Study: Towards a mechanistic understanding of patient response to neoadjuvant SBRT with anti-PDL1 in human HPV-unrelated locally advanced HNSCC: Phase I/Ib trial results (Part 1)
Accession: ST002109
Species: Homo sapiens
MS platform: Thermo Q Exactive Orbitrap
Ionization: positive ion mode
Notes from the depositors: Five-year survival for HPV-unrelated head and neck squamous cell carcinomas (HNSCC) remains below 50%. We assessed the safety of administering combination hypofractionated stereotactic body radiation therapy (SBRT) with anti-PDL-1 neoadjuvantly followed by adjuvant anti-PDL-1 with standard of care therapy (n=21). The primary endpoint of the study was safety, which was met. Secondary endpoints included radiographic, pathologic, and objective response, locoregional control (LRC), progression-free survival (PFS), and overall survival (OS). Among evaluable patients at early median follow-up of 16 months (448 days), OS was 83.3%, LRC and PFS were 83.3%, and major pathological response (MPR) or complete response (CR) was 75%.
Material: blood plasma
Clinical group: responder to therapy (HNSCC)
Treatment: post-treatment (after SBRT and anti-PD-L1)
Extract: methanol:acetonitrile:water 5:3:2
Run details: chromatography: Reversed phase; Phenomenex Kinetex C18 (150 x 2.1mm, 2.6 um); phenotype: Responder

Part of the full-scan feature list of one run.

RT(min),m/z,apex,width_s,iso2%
4.70,196.097,2.4e4,16,-
4.70,159.065,2.2e4,3,-
4.71,109.065,2.4e4,17,-
4.72,200.201,2.2e4,6,-
4.72,150.055,1.9e4,3,-
4.72,128.045,1.8e4,3,-
4.73,143.081,2.4e4,15,-
4.73,211.169,2.1e4,3,-
4.75,104.031,2.4e4,9,-
4.75,70.041,2.2e4,7,-
4.75,174.128,2.4e4,11,-
4.75,174.991,2.4e4,10,-
4.75,76.076,2.1e4,3,-
4.75,106.992,2.1e4,4,-
4.77,163.965,2.2e4,7,-
4.77,179.107,2.3e4,10,-
4.77,137.132,2.1e4,10,-
4.79,113.108,2.4e4,15,-
4.79,129.055,1.5e5,11,-
4.79,85.048,2.8e4,11,-
4.79,190.979,2.7e4,8,-
4.79,155.993,2.5e4,4,-
4.79,137.071,2.4e4,18,-
4.79,369.351,2.3e4,4,-
4.79,186.112,2.1e4,5,-
4.79,142.962,2.0e4,3,-
4.80,159.065,2.2e4,10,-
4.81,142.123,3.8e4,8,-
4.81,129.074,3.0e4,6,-
4.81,200.128,2.0e4,4,-
4.81,112.067,2.0e4,6,-
4.81,146.060,1.9e4,4,-
4.81,100.048,1.6e4,2,-
4.83,150.077,2.6e4,5,-
4.83,141.102,2.5e4,10,-
4.83,359.028,2.3e4,17,-
4.83,85.085,2.1e4,7,-
4.83,291.951,2.0e4,3,-
4.83,658.224,2.0e4,3,-
4.84,75.101,2.5e4,11,-
4.84,197.992,2.2e4,6,-
4.84,129.139,2.1e4,2,-
4.84,159.006,1.7e4,5,-
4.84,99.014,5.0e4,4,-
4.84,76.076,2.1e4,6,-
4.84,193.122,2.0e4,10,-
4.84,118.968,1.9e4,5,-
4.86,197.117,2.0e4,2,-
4.87,106.992,1.9e4,2,-
4.88,381.986,1.7e4,2,-
4.89,107.951,2.3e4,6,-
4.89,159.101,1.7e4,2,-
4.91,187.133,2.0e4,4,-
4.91,116.966,3.0e4,13,-
4.91,180.087,3.0e4,16,-
4.91,510.185,2.8e4,12,-
4.91,435.170,2.5e4,2,-
4.91,253.216,2.2e4,3,-
4.91,595.135,2.2e4,12,-
4.91,118.035,2.0e4,6,-
4.91,612.160,2.0e4,4,-
4.92,269.247,2.1e4,9,-
4.92,167.143,1.9e4,4,-
4.93,241.104,2.5e4,5,-
4.93,227.022,2.0e4,4,-
4.93,174.991,2.5e4,4,-
4.94,174.976,2.1e4,11,-
4.95,70.041,2.3e4,5,-
4.95,658.224,2.4e4,6,-
4.95,196.097,2.3e4,12,-
4.96,125.043,2.0e4,3,-
